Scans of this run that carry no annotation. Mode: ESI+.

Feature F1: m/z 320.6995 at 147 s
70.0303   21.6
72.0461   40.0
86.0640   45.0
112.0581   7.6
114.0635   10.3
116.0425   11.6
127.0600   69.0
142.0730   7.8
155.0577   96.6
158.0693   18.3
159.0895   100.0
169.1115   45.8
175.0975   83.5
185.1444   52.0
197.1098   12.7
198.0679   9.7
215.0960   13.6
226.1380   12.3
254.1344   12.9
257.1459   15.6
274.1736   14.0
314.1712   7.8

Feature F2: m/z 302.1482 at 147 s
70.0303   74.5
72.0466   25.5
84.0119   21.1
86.0638   7.9
98.0300   13.1
110.0418   12.0
115.0581   7.9
126.0283   8.3
129.0753   12.1
130.0230   55.4
136.0501   83.7
137.0493   9.2
147.0527   46.7
169.1116   76.2
197.1090   100.0
198.1116   9.3
227.0855   31.4
233.1118   70.5
234.1151   8.6
244.1136   58.8
245.1175   9.1
261.1085   27.5

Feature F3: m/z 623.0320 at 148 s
70.0302   5.0
127.0602   8.3
129.0755   5.8
155.0587   9.1
171.0545   8.7
189.0670   6.4
269.9225   6.0
289.9318   6.1
331.9444   11.6
351.9520   7.7
353.9465   4.9
393.9639   21.7
413.9702   14.2
415.9662   15.6
455.9819   19.7
457.9799   6.0
475.9890   22.4
477.9852   37.7
540.0037   100.0
541.0075   7.8
558.0146   32.3
623.0323   94.5

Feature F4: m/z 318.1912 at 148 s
70.0302   37.9
72.0463   37.8
86.0642   49.3
112.0585   9.0
114.0632   10.1
116.0425   17.4
127.0599   100.0
130.0709   6.6
142.0729   8.3
152.0569   6.6
155.0582   83.6
158.0693   21.5
159.0894   63.3
169.1120   44.1
175.0974   54.6
185.1449   15.0
197.1096   11.6
198.0674   9.5
215.0956   10.3
226.1379   8.6
257.1468   14.8
274.1729   7.6

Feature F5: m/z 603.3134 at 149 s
70.0302   5.8
130.0237   2.9
136.0501   10.2
147.0523   18.3
169.1117   14.4
170.1141   2.0
197.1094   20.0
198.1110   3.1
227.0861   5.6
233.1117   7.5
244.1137   100.0
245.1166   14.6
261.1090   5.9
342.1711   2.5
360.1827   5.0
407.1857   9.1
408.1885   2.7
504.2420   4.9
603.3126   18.7

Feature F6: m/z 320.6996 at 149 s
70.0300   23.9
72.0462   32.5
86.0642   49.0
116.0427   13.5
127.0600   73.0
130.0719   7.5
142.0724   7.5
155.0583   100.0
158.0694   17.1
159.0898   30.8
169.1117   46.7
175.0977   80.6
185.1445   47.0
197.1094   13.4
198.0683   8.8
215.0962   13.5
226.1379   14.0
254.1357   12.4
257.1463   17.1
274.1742   12.7
295.1285   7.5
314.1706   7.8

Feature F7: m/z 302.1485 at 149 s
70.0301   69.7
72.0460   20.3
84.0121   35.8
84.0487   12.5
86.0639   11.9
98.0294   10.5
110.0426   10.5
115.0583   11.5
120.0538   11.3
129.0753   22.7
130.0239   63.6
136.0501   95.5
137.0485   15.2
147.0523   45.8
169.1111   78.6
197.1094   100.0
198.1115   8.8
227.0850   42.8
233.1124   68.3
236.1201   8.8
244.1133   52.6
261.1089   24.7

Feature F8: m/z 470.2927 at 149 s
70.0306   18.0
86.0639   16.1
115.0592   5.2
127.0599   8.8
129.0757   11.3
130.0237   17.6
141.0771   4.7
147.0522   60.2
148.0545   4.7
155.0585   8.1
169.0755   6.0
171.0544   7.3
183.1287   100.0
184.1319   16.3
189.0665   8.7
211.1257   62.4
212.1281   9.4
226.1013   10.8
260.1459   26.8
357.2038   45.7
358.2067   11.0
470.2922   21.1

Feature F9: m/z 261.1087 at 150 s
68.0140   2.6
70.0304   6.5
84.0476   3.5
86.0279   5.3
91.0218   2.6
103.0246   13.0
116.0417   8.9
120.0532   100.0
121.0564   4.0
152.0353   2.3
158.0727   2.1
160.0886   8.9
170.0463   13.0
170.0741   9.5
187.1028   9.9
215.0993   4.7
261.1081   2.6

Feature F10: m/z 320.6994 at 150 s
70.0302   39.6
72.0463   44.0
84.0482   13.4
86.0643   52.9
110.0421   20.2
116.0426   17.3
120.0539   20.7
127.0599   79.5
129.0759   10.3
155.0579   100.0
156.0607   9.5
158.0685   17.1
159.0891   18.0
169.1119   34.5
175.0975   72.1
185.1442   33.8
197.1087   14.7
215.0973   8.5
226.1383   12.7
257.1467   13.5
263.1248   11.3
274.1736   10.2

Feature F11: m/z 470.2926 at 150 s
70.0304   21.9
84.0480   6.6
86.0282   7.7
86.0643   21.0
127.0595   10.3
129.0759   17.8
130.0237   18.4
143.0559   6.3
143.0934   6.7
147.0519   57.7
155.0583   9.0
171.0545   11.7
183.1286   100.0
184.1314   12.9
189.0672   16.5
211.1258   57.1
212.1284   11.5
226.1015   11.7
260.1454   25.4
357.2036   39.9
358.2074   9.5
470.2936   18.5

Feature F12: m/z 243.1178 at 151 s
70.0301   12.8
84.0120   100.0
86.0641   67.1
96.9800   6.9
97.0089   11.2
103.0251   6.0
105.0409   9.5
120.0536   20.3
122.9986   20.5
132.0760   24.5
139.0332   10.2
149.0164   5.8
151.0663   6.2
154.0473   12.4
166.0463   20.6
167.0309   6.0
182.0663   15.5
184.0582   10.2
185.0603   6.0
197.1097   8.4
209.0557   9.9
227.0685   77.6

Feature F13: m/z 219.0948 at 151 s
91.0224   8.2
93.0395   2.5
103.0242   20.0
104.0286   2.8
105.0400   4.6
113.0056   13.0
117.0285   3.5
118.0375   3.8
120.0535   100.0
121.0565   3.8
128.0324   13.9
129.0423   8.4
144.0559   2.5
146.0719   27.6
171.0698   3.4
174.0665   2.1

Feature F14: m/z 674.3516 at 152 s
70.0302   3.2
143.0933   2.3
147.0522   11.3
171.0912   2.6
227.0860   3.8
233.1124   13.5
234.1154   2.1
244.1136   100.0
245.1165   13.3
261.1089   7.5
268.1511   4.9
407.1860   4.1
504.2416   18.3
505.2448   6.3

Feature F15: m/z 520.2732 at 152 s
70.0300   21.1
86.0640   18.1
101.0406   13.8
127.0601   10.9
129.0761   14.5
136.0502   16.7
155.0582   13.5
171.0543   12.5
182.0604   24.8
183.1286   100.0
184.1319   13.9
211.1262   32.4
212.1260   7.1
242.1344   17.3
247.0922   31.2
248.0944   7.4
292.1168   80.7
293.1017   56.9
294.1047   11.2
310.1279   20.9
339.1932   18.5
520.2740   7.3

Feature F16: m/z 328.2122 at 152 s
70.0303   29.4
72.0464   5.7
84.0481   3.8
86.0642   3.3
98.0297   2.5
110.0430   3.8
120.0534   2.9
129.0758   4.0
136.0518   2.4
169.1116   7.1
183.1283   6.3
197.1080   3.2
229.1374   100.0
230.1414   10.3

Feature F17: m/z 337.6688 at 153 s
70.0301   21.7
72.0463   16.8
84.0120   5.3
115.0586   3.8
120.0529   2.4
129.0759   3.8
130.0233   27.7
136.0500   19.1
143.0932   67.4
144.0965   4.8
147.0523   57.2
148.0546   5.2
169.0756   3.1
171.0910   9.9
227.0858   23.3
228.0879   3.1
233.1118   42.9
234.1148   6.0
244.1136   100.0
245.1166   12.1
261.1091   16.1
268.1516   3.6

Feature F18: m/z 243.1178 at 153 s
70.0297   14.3
84.0120   100.0
84.0474   21.6
86.0637   71.7
97.0085   12.2
105.0410   13.5
110.0444   10.3
115.0270   6.7
120.0530   29.8
122.9990   12.4
132.0773   9.9
136.0481   7.7
139.0314   14.2
152.0850   8.5
154.0499   10.0
166.0456   20.7
169.0543   10.9
182.0648   18.6
197.0531   8.1
197.1068   9.2
199.0694   13.7
227.0676   64.0

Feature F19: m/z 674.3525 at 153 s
70.0303   3.2
143.0934   2.6
147.0524   12.5
171.0912   2.5
227.0860   3.7
233.1122   13.9
234.1150   2.3
244.1137   100.0
245.1168   13.2
261.1090   7.5
268.1518   4.8
407.1860   4.8
504.2417   17.5
505.2452   5.8

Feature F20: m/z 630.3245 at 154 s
129.0758   8.5
147.0518   16.7
169.1113   14.0
183.1288   14.4
197.1093   26.0
211.1257   16.4
217.1010   38.9
244.1135   100.0
245.1158   16.3
294.1689   10.0
310.2016   10.2
312.1807   30.3
318.1551   20.5
369.1843   8.1
387.1953   7.9
391.1902   10.9
393.2420   8.2
411.2537   35.7
412.2577   9.6
627.3708   26.7
628.3740   11.8
630.3246   26.4

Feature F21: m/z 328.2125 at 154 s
70.0303   39.3
71.0333   2.1
72.0462   5.3
84.0104   2.4
84.0492   3.5
86.0644   7.2
98.0311   2.2
110.0415   3.3
120.0537   6.0
129.0762   6.5
136.0496   2.7
169.1112   24.8
183.1292   6.5
197.1085   5.9
215.1209   11.6
229.1378   100.0
230.1405   10.5

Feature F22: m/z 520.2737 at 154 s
70.0306   50.2
86.0277   30.9
86.0640   41.9
115.0589   24.8
120.0538   27.7
127.0600   42.7
129.0757   85.7
141.0782   22.5
143.0570   36.3
143.0935   21.8
155.0580   65.7
171.0552   63.5
182.0610   23.1
183.1286   100.0
189.0671   26.9
211.1255   29.7
226.1015   31.7
242.1337   26.2
244.1147   39.9
247.0928   28.1
292.1173   60.0
293.1024   42.0

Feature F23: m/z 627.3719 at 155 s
70.0302   15.1
129.0760   11.4
147.0526   19.5
169.1115   23.4
183.1285   29.2
197.1092   46.9
199.0887   12.5
211.1260   30.1
217.1010   73.1
244.1138   100.0
245.1160   12.0
292.1891   11.8
294.1697   16.8
310.2015   16.9
312.1808   52.3
313.1837   10.1
318.1552   35.4
393.2428   14.1
411.2536   59.4
412.2563   16.1
528.2999   11.2
627.3709   41.9

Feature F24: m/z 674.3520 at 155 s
70.0304   5.4
86.0272   2.8
120.0533   3.3
127.0601   4.6
129.0762   4.1
143.0934   3.4
147.0521   10.8
155.0580   5.5
171.0544   5.6
171.0914   2.9
189.0667   6.6
226.1028   2.5
227.0859   4.5
233.1119   13.1
242.0977   2.4
244.1137   100.0
245.1169   13.3
261.1092   9.2
268.1520   5.1
407.1865   3.8
504.2420   14.2
505.2436   5.1

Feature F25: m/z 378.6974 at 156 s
70.0301   34.4
84.0485   29.6
110.0425   86.6
120.0534   26.8
127.0599   41.8
129.0758   88.1
155.0580   57.9
166.0388   39.4
166.0633   11.7
176.0976   11.4
184.0883   13.9
209.0744   16.7
223.1376   21.4
224.1579   16.9
226.1022   18.6
234.1068   25.5
235.1040   18.4
244.1136   13.9
251.1351   43.7
263.1249   100.0
264.1276   16.4
339.1927   14.2

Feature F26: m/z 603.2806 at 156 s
70.0299   17.3
86.0275   6.4
86.0643   6.1
120.0533   6.0
127.0603   10.2
129.0757   11.8
130.0240   13.9
143.0567   6.2
147.0524   58.3
155.0582   12.0
171.0548   36.0
183.1288   100.0
184.1316   13.7
189.0670   6.2
211.1259   45.1
212.1279   8.3
219.0619   30.0
247.0599   22.0
260.1460   25.0
344.1174   19.1
357.2044   71.5
358.2068   17.0

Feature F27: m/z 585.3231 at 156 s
70.0302   10.2
101.0410   15.0
115.0585   12.6
148.0364   18.1
169.1115   22.9
171.0550   9.9
197.1094   32.0
198.1056   23.3
214.1375   12.0
226.1019   100.0
227.1055   14.6
242.1348   8.2
307.1647   10.2
325.1765   28.9
339.1931   29.6
371.1849   17.6
389.1948   8.5
438.2662   14.0
469.2260   12.5
486.2523   56.1
487.2550   16.4
585.3234   45.6

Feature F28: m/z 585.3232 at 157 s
70.0303   14.7
101.0409   14.6
115.0585   13.7
148.0365   16.8
169.1119   21.6
171.0544   9.8
197.1092   31.8
198.1060   22.3
214.1374   12.9
226.1018   100.0
227.1046   14.4
242.1347   8.2
307.1655   8.6
325.1766   26.9
339.1933   27.2
371.1850   16.1
389.1958   8.2
438.2643   11.2
469.2260   13.1
486.2516   48.8
487.2559   15.7
585.3234   39.3

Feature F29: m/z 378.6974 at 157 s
70.0302   23.4
84.0483   25.0
110.0425   73.8
120.0531   18.0
127.0594   11.5
129.0758   77.3
155.0582   15.9
166.0388   37.8
176.0968   9.5
209.0733   15.8
221.1218   8.2
223.1381   18.0
224.1587   9.4
226.1012   16.7
234.1081   20.0
235.1030   13.2
244.1130   12.0
251.1349   39.4
263.1244   100.0
264.1272   16.4
339.1920   12.5
364.1657   8.9

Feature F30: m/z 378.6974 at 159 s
70.0300   25.2
84.0483   29.4
110.0426   79.7
120.0532   19.2
129.0759   82.1
166.0390   38.5
176.0978   8.8
178.1132   9.0
209.0736   10.4
221.1225   11.2
223.1377   16.0
226.1021   16.8
234.1076   23.9
235.1040   16.7
244.1130   11.1
251.1354   41.2
263.1250   100.0
264.1282   17.3
322.1673   9.1
336.1597   8.8
339.1925   10.5
351.2415   9.1

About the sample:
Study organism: Skin microbe isolates
Instrument: impact HD
Material: culture extract of skin isolate
Setting: human skin isolate
Medium: TSB
Extract: SPE HLB, 100% MeOH elution
Data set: Human Skin Microbiome Isolates
